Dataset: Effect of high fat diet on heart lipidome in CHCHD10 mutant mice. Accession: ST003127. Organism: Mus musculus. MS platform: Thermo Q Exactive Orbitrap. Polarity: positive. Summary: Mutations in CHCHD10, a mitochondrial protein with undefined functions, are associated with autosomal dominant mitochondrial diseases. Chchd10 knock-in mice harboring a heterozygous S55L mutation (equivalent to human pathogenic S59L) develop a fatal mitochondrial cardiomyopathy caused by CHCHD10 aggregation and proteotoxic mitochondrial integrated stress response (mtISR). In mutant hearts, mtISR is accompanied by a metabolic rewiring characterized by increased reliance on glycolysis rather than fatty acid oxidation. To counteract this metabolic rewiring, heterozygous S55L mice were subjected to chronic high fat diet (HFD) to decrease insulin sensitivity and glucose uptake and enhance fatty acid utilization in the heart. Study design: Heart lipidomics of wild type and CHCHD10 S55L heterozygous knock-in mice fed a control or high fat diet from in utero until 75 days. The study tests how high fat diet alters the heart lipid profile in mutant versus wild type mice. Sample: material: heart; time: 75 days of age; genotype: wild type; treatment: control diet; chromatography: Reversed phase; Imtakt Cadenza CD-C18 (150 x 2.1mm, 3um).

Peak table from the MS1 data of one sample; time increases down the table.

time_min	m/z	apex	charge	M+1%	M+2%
23.40	738.7306	5.4e5	1	65	-
23.40	992.8235	4.8e5	1	50	-
23.40	904.9401	4.2e5	-	-	-
23.40	313.2733	3.7e5	-	-	-
23.40	694.7064	3.4e5	-	-	-
23.40	738.0582	3.4e5	-	-	-
23.40	828.7069	3.3e5	-	-	-
23.40	665.4598	3.2e5	-	-	-
23.40	909.7671	2.9e5	-	-	-
23.40	490.4252	2.9e5	-	-	-
23.42	1084.8658	3.5e6	1	69	28
23.42	664.7319	8.8e5	1	48	-
23.42	912.7615	6.6e5	-	-	-
23.42	808.6600	6.1e5	1	78	-
23.42	924.8007	3.9e5	-	-	-
23.42	849.7716	3.8e5	-	-	-
23.42	663.6275	3.2e5	-	-	-
23.42	938.8166	3.1e5	-	-	-
23.42	960.8005	3.0e5	-	-	-
23.44	781.6479	3.8e6	1	66	21
23.44	1028.8632	1.1e6	1	83	-
23.44	936.8022	6.8e5	-	-	-
23.44	874.7862	5.9e5	-	-	-
23.44	950.8167	4.7e5	1	72	-
23.44	952.8324	4.2e5	-	-	-
23.44	923.7087	3.8e5	-	-	-
23.44	665.6426	3.3e5	1	35	-
23.44	482.4048	3.0e5	-	-	-
23.44	1092.8930	3.0e5	-	-	-
23.44	956.7684	2.8e5	-	-	-
23.46	949.7245	1.1e6	1	71	-
23.46	1014.8468	8.2e5	1	71	-
23.46	986.8133	6.6e5	-	-	-
23.46	1000.8303	4.4e5	-	-	-
23.46	911.7876	4.3e5	-	-	-
23.46	965.6972	3.9e5	1	62	-
23.46	736.0606	3.0e5	-	-	-
23.48	856.7384	4.5e6	1	63	22
23.48	830.7217	2.4e6	1	63	28
23.48	778.6908	2.1e6	1	50	-
23.48	1051.9119	8.0e5	1	49	-
23.48	905.8113	5.3e5	-	-	-
23.48	712.6795	3.7e5	-	-	-
23.48	790.7636	3.7e5	-	-	-
23.48	515.4239	3.5e5	-	-	-
23.48	974.7282	3.4e5	-	-	-
23.48	927.8168	3.3e5	-	-	-
23.48	961.8025	3.1e5	-	-	-
23.48	1002.9020	2.7e5	-	-	-
23.48	735.0614	2.7e5	-	-	-
23.50	871.7432	2.4e6	1	22	-
23.50	897.7601	2.2e6	-	-	-
23.50	804.7068	1.7e6	1	60	-
23.50	1060.8642	1.2e6	1	90	33
23.50	1025.8960	1.2e6	1	54	-
23.50	984.8352	9.4e5	-	-	-
23.50	999.7414	6.0e5	-	-	-
23.50	659.5960	4.1e5	-	-	-
23.50	1013.8344	3.2e5	-	-	-
23.50	633.5298	2.9e5	-	-	-
23.52	1010.8504	1.4e6	1	68	-
23.52	372.3186	1.2e6	-	-	-
23.52	847.6791	4.3e5	-	-	-
23.52	1052.8617	3.6e5	1	101	-
23.52	973.7245	3.3e5	-	-	-
23.54	866.7772	1.6e6	1	68	39
23.54	523.3775	1.4e6	1	54	-
23.54	659.5020	1.4e6	1	60	-
23.54	1036.8639	1.0e6	-	-	-
23.54	767.5970	8.1e5	1	32	-
23.54	373.2370	7.8e5	-	-	-
23.54	752.7482	5.9e5	1	49	-
23.54	807.6267	5.5e5	-	-	-
23.54	676.9985	5.0e5	-	-	-
23.54	495.3460	4.7e5	-	-	-
23.54	442.3032	4.6e5	-	-	-
23.56	951.7981	5.8e6	1	28	-
23.56	885.6712	5.6e6	1	80	27
23.56	907.7253	5.4e6	1	69	30
23.56	918.8097	4.9e6	1	64	-
23.56	892.7942	4.8e6	1	60	28
23.56	964.8099	4.5e6	1	96	40
23.56	936.7776	3.4e6	1	77	-
23.56	781.6117	3.2e6	1	55	-
23.56	740.6752	3.1e6	1	50	16
23.56	671.5024	2.8e6	1	58	9
23.56	713.5495	2.5e6	1	57	10
23.56	1046.8132	2.5e6	1	81	-
23.56	467.3152	2.4e6	-	-	-
23.56	603.4401	2.3e6	1	46	-
23.56	645.4866	2.3e6	1	57	-
23.56	535.3778	2.1e6	1	40	-
23.56	727.5656	1.7e6	1	37	-
23.56	591.4403	1.7e6	1	23	-
23.56	932.7692	1.6e6	1	52	-
23.56	906.7542	1.6e6	-	-	-
23.56	577.4247	1.5e6	1	41	-
23.56	509.3623	1.5e6	1	34	-
23.56	739.5643	1.4e6	1	74	-
23.56	455.3151	1.4e6	1	41	-
23.56	901.6463	1.1e6	1	73	-
23.56	575.4092	8.9e5	-	-	-
23.56	831.6635	8.6e5	-	-	-
23.56	507.3464	8.2e5	-	-	-
23.56	395.3668	7.8e5	-	-	-
23.56	667.6165	7.7e5	1	45	-
23.56	643.4712	7.0e5	-	-	-
23.56	331.1899	6.8e5	-	-	-
23.56	985.8380	6.4e5	-	-	-
23.56	545.5075	6.3e5	-	-	-
23.56	699.5344	6.1e5	-	-	-
23.56	1080.8928	6.1e5	-	-	-
23.56	327.3040	5.7e5	-	-	-
23.56	1072.8294	5.0e5	-	-	-
23.56	836.7691	4.9e5	-	-	-
23.56	685.5178	4.5e5	-	-	-
23.56	463.4291	3.0e5	-	-	-
23.56	341.3200	2.8e5	-	-	-
23.56	549.3940	2.6e5	-	-	-
23.58	924.7488	2.2e6	-	-	-
23.58	804.7786	1.2e6	1	74	-
23.58	958.7840	6.9e5	1	91	-
23.58	387.2524	6.7e5	-	-	-
23.58	661.9511	5.4e5	-	-	-
23.60	975.7393	1.4e6	1	76	-
23.60	399.2523	1.1e6	-	-	-
23.60	880.7886	1.1e6	-	-	-
23.60	914.8155	1.0e6	1	84	-
23.60	1054.8775	9.0e5	1	102	-
23.60	830.7939	8.9e5	1	82	-
23.60	976.8330	8.7e5	-	-	-
23.60	1001.7561	8.1e5	-	-	-
23.60	991.7122	5.1e5	-	-	-
23.62	865.5524	1.6e6	1	58	-
23.62	944.8195	1.4e6	1	70	-
23.62	849.6941	1.4e6	1	51	-
23.62	550.5916	1.1e6	1	48	-
23.62	441.2994	9.7e5	-	-	-
23.62	823.6775	7.1e5	-	-	-
23.62	862.7842	6.5e5	-	-	-
23.62	547.4716	5.1e5	-	-	-
23.62	752.7122	5.1e5	-	-	-
23.62	708.7214	4.8e5	-	-	-
23.62	574.4909	2.9e5	-	-	-
23.62	824.7691	2.7e5	-	-	-
23.64	834.5994	5.8e6	1	53	-
23.64	810.5995	5.4e6	1	57	-
23.64	806.5681	3.9e6	1	49	-
23.64	760.5837	3.8e6	1	70	-
23.64	786.5994	3.8e6	1	45	-
23.64	836.6123	3.5e6	-	-	-
23.64	768.5527	3.2e6	1	36	-
23.64	758.5679	2.9e6	-	-	-
23.64	782.5685	2.7e6	-	-	-
23.64	788.6140	2.0e6	-	-	-
23.64	784.5831	1.4e6	-	-	-
23.64	755.6944	1.3e6	-	-	-
23.64	790.5366	1.0e6	-	-	-
23.64	926.8127	9.6e5	-	-	-
23.64	748.5256	8.7e5	-	-	-
23.64	369.3512	2.9e5	-	-	-
23.64	888.7622	2.7e5	-	-	-
23.66	875.7079	2.0e6	1	44	-
23.66	917.6979	1.5e6	1	74	-
23.66	902.8139	1.1e6	-	-	-
23.66	899.7093	1.1e6	1	66	-
23.66	879.7416	1.1e6	-	-	-
23.66	897.8636	9.1e5	-	-	-
23.66	877.8035	7.9e5	-	-	-
23.66	850.7842	6.7e5	-	-	-
23.66	985.8020	6.2e5	-	-	-
23.66	889.8038	5.0e5	-	-	-
23.68	980.8621	5.3e6	1	67	-
23.68	901.7243	4.8e6	1	73	-
23.68	1048.8286	2.9e6	1	68	-
23.68	1016.8620	2.4e6	1	100	-
23.68	967.8515	2.3e6	-	-	-
23.68	897.6801	8.8e5	-	-	-
23.68	1014.8468	8.7e5	1	57	-
23.68	544.5442	5.1e5	-	-	-
23.68	874.6955	4.5e5	-	-	-
23.70	754.6907	2.4e6	-	-	-
23.70	1002.8482	1.1e6	-	-	-
23.70	409.3821	9.8e5	-	-	-
23.70	1002.7592	9.1e5	-	-	-
23.70	853.7269	6.6e5	-	-	-
23.70	751.5603	2.9e5	-	-	-
23.72	951.7390	5.5e6	1	63	-
23.72	925.7245	3.8e6	1	71	-
23.72	1030.8780	3.4e6	1	95	-
23.72	988.8326	1.8e6	1	95	-
23.72	952.8309	1.7e6	1	60	-
23.72	967.7141	1.6e6	1	70	-
23.72	941.6992	1.1e6	1	69	-
23.72	1042.8776	9.3e5	-	-	-
23.72	1040.8604	6.4e5	-	-	-
23.74	780.7066	4.7e6	1	47	-
23.74	806.7221	4.7e6	1	55	-
23.74	832.7377	4.6e6	1	60	-
23.74	1004.8624	4.1e6	1	61	-
23.74	990.8473	2.9e6	-	-	-
23.74	977.7557	2.3e6	1	82	-
23.74	1056.8919	1.4e6	1	80	-
23.74	1114.8789	6.3e5	-	-	-
23.74	933.8409	5.4e5	-	-	-
23.74	618.5123	2.8e5	-	-	-
23.76	858.7532	5.5e6	1	63	-
23.76	706.6480	1.2e6	1	65	-
23.76	1003.7706	1.1e6	-	-	-
23.76	426.4661	9.6e5	1	28	-
23.76	987.8150	7.4e5	-	-	-
23.78	884.7693	5.3e6	1	75	-
23.78	994.7317	6.6e5	-	-	-
23.78	634.5398	5.8e5	-	-	-
23.80	909.7699	4.6e6	-	-	-
23.80	934.7842	3.5e6	1	67	-
23.80	991.8501	2.1e6	-	-	-
23.80	922.7067	1.4e6	-	-	-
23.80	1068.8921	8.3e5	-	-	-
23.80	1043.8811	7.7e5	-	-	-
23.80	894.8056	6.4e5	-	-	-
23.80	1061.8654	5.4e5	-	-	-
23.80	482.4043	3.0e5	-	-	-
23.82	928.7430	5.0e6	-	-	-
23.82	943.7136	2.0e6	1	62	-
23.82	922.8799	1.9e6	-	-	-
23.82	1004.7739	1.1e6	-	-	-
23.82	1082.9092	6.1e5	1	99	-
23.82	930.7541	5.0e5	-	-	-
23.84	908.7695	2.9e6	-	-	-
23.84	923.6915	1.2e6	-	-	-
23.84	887.7825	6.5e5	-	-	-
23.84	523.4719	5.8e5	-	-	-
23.86	960.7992	2.7e6	1	65	-
23.86	920.8232	1.8e6	1	45	-
23.86	1058.9082	1.7e6	-	-	-
23.86	969.7283	1.7e6	1	64	-
23.86	980.7740	1.5e6	1	49	-
23.86	1044.8924	1.3e6	-	-	-
23.86	549.4870	1.1e6	-	-	-
23.86	859.8292	9.8e5	-	-	-
23.86	391.2836	8.5e5	-	-	-
23.86	832.8101	8.4e5	-	-	-
23.86	825.6915	8.2e5	-	-	-
23.86	889.8048	7.4e5	-	-	-
23.86	547.4718	6.6e5	-	-	-
23.88	768.7063	5.9e6	1	64	22
23.88	904.8299	2.6e6	1	53	-
23.88	1050.8451	1.9e6	1	93	-
23.88	852.7976	4.2e5	-	-	-
23.90	930.8460	5.8e6	1	54	26
23.90	916.8318	4.0e6	1	61	27
23.90	1090.8782	1.3e6	1	80	-
23.90	864.7994	8.7e5	-	-	-
23.92	768.6649	5.1e6	1	54	-
23.92	1018.8778	4.2e6	1	72	-
23.92	919.7146	3.9e6	1	58	-
23.92	928.8316	3.6e6	1	42	-
23.92	941.8340	3.6e6	-	-	-
23.92	979.7708	3.5e6	-	-	-
23.92	851.7087	2.4e6	1	50	-
23.92	890.8164	2.2e6	1	60	-
23.92	915.8187	2.1e6	-	-	-
23.92	573.4872	1.3e6	-	-	-
23.92	878.8144	1.1e6	-	-	-
23.94	910.7829	5.8e6	1	51	-
23.94	954.8442	5.3e6	1	73	-
23.94	881.7599	4.1e6	1	47	27
23.94	855.7413	2.0e6	1	60	-
23.94	893.6989	1.6e6	1	63	-
23.94	1068.8381	5.9e5	-	-	-
23.96	1045.8953	1.3e6	-	-	-
23.96	628.5371	4.8e5	-	-	-
23.98	936.7992	5.2e6	1	70	-
23.98	1059.9118	1.3e6	-	-	-
23.98	782.5681	5.5e5	-	-	-
24.00	992.8621	6.0e6	1	90	-
24.02	782.7221	5.1e6	1	56	18
24.02	981.8658	4.1e6	-	-	-
24.02	1005.7851	1.2e6	1	89	-
24.02	662.9472	4.6e5	-	-	-
24.04	409.3823	1.6e6	-	-	-
24.04	907.7723	1.6e6	-	-	-
24.06	1020.8932	6.0e6	1	57	-
24.06	966.8456	4.1e6	1	74	-
24.06	963.8181	3.8e6	-	-	-
24.06	971.7442	2.9e6	1	38	23
24.06	945.7287	2.3e6	1	80	-
24.06	625.5183	1.7e6	-	-	-
24.06	933.7887	1.2e6	-	-	-
24.06	792.7077	8.0e5	-	-	-
24.06	788.6130	7.1e5	-	-	-
24.06	1084.9233	6.9e5	-	-	-
24.08	925.7068	2.1e6	-	-	-
24.08	1061.9285	2.0e6	-	-	-
24.08	1060.9232	1.7e6	-	-	-
24.08	988.8310	1.6e6	1	73	-
24.10	338.3413	3.2e5	-	-	-
24.12	962.8151	4.8e6	-	-	-
24.12	904.7758	2.3e6	-	-	-
24.12	1093.8985	1.7e6	-	-	-
24.12	1046.9068	1.4e6	-	-	-
24.12	947.7383	8.5e5	-	-	-
24.14	981.7857	2.9e6	-	-	-
24.14	1052.8612	1.8e6	1	82	-
24.14	532.4112	1.5e6	-	-	-
24.16	885.8605	3.8e6	1	77	42
24.16	871.8450	2.5e6	-	-	-
24.18	523.4718	3.4e6	-	-	-
24.18	549.4876	2.3e6	1	34	-
24.18	856.8110	2.1e6	-	-	-
24.18	708.6643	9.1e5	-	-	-
24.18	793.5540	6.0e5	-	-	-
24.20	901.7286	5.0e6	-	-	-
24.20	906.8470	3.2e6	1	27	-
24.20	982.7909	2.3e6	-	-	-
24.20	860.8424	8.3e5	-	-	-
24.22	883.7728	5.2e6	1	45	31
24.22	921.7279	4.8e6	1	69	-
24.22	965.8348	4.2e6	-	-	-
24.22	895.7154	3.8e6	1	40	-
24.22	857.7603	3.5e6	1	47	-
24.22	551.5032	2.5e6	-	-	-
24.22	629.5498	9.1e5	-	-	-
24.24	853.7264	4.4e6	1	53	-
24.24	892.8305	3.4e6	1	44	-
24.24	627.5339	1.9e6	1	32	-
24.26	907.7963	4.2e6	-	-	-
24.26	909.7916	2.6e6	-	-	-
24.26	932.8088	1.8e6	-	-	-
24.28	996.8923	5.9e6	1	87	-
24.28	881.7478	2.3e6	-	-	-
24.28	792.5524	1.6e6	-	-	-
24.28	870.7537	1.1e6	-	-	-
24.30	1054.8788	1.6e6	1	103	-
24.30	806.5695	1.3e6	-	-	-
24.32	1036.9235	5.8e6	1	79	-
24.32	834.5993	1.5e6	-	-	-
24.32	948.7490	1.3e6	-	-	-
24.32	388.3418	8.5e5	-	-	-
24.32	999.8190	6.6e5	-	-	-
24.34	856.7739	1.6e6	-	-	-
24.36	964.8308	5.6e6	-	-	-
24.36	1022.9081	3.6e6	1	81	-
24.36	919.7702	1.1e6	-	-	-
24.38	947.7441	2.4e6	-	-	-
24.38	990.8469	2.3e6	1	80	-
24.38	894.7572	7.4e5	-	-	-
24.40	906.7914	6.0e6	-	-	-
24.40	983.8008	3.3e6	1	55	24
24.40	1062.9398	2.4e6	1	65	-
24.40	973.7592	1.7e6	-	-	-
24.40	1048.9261	1.5e6	1	69	-
24.42	880.7744	2.7e6	-	-	-
24.42	1009.8185	9.1e5	-	-	-
24.42	998.8137	7.7e5	-	-	-
24.42	871.7564	5.0e5	-	-	-
24.44	688.6021	1.8e6	-	-	-
24.46	832.7732	1.1e6	-	-	-
24.46	960.8363	9.0e5	-	-	-
24.48	923.7445	4.1e6	-	-	-
24.50	932.8610	5.5e6	1	55	-
24.50	934.8215	4.9e6	1	82	-
24.50	919.8492	3.7e6	-	-	-
24.50	897.7293	3.0e6	-	-	-
24.50	629.5497	2.0e6	-	-	-
24.50	631.5644	1.4e6	-	-	-
24.50	925.7541	1.3e6	-	-	-
24.50	950.7660	8.8e5	-	-	-
24.52	903.7454	3.2e6	-	-	-
24.52	630.5529	1.5e6	-	-	-
24.52	1057.8947	1.2e6	-	-	-
24.54	876.7113	4.8e6	1	64	-
24.54	885.7917	2.5e6	1	79	-
24.54	908.8616	2.0e6	-	-	-
24.56	855.7384	4.5e6	1	55	20
24.56	551.5025	4.4e6	1	46	-
24.56	894.8442	2.2e6	-	-	-
24.56	898.7358	1.6e6	-	-	-
24.56	949.7598	1.6e6	-	-	-
24.56	606.5527	6.4e5	-	-	-
24.58	924.7479	2.4e6	-	-	-
24.58	993.8629	1.9e6	-	-	-
24.60	1038.9386	3.2e6	1	80	-
24.60	1024.9248	1.6e6	1	88	-
24.60	1023.9119	7.9e5	-	-	-
24.62	765.5760	8.5e5	-	-	-
24.62	972.8018	8.1e5	-	-	-
24.62	829.7271	8.1e5	1	57	-
24.62	532.4112	7.8e5	-	-	-
24.62	871.7155	7.3e5	-	-	-
24.64	992.8603	2.6e6	-	-	-
24.64	1056.8918	1.3e6	-	-	-
24.64	372.3189	1.2e6	-	-	-
24.66	985.8185	3.5e6	1	60	-
24.66	975.7750	1.1e6	-	-	-
24.66	1050.9394	8.8e5	-	-	-
24.66	947.7956	8.6e5	-	-	-
24.66	893.7909	7.2e5	-	-	-
24.66	920.7701	6.5e5	-	-	-
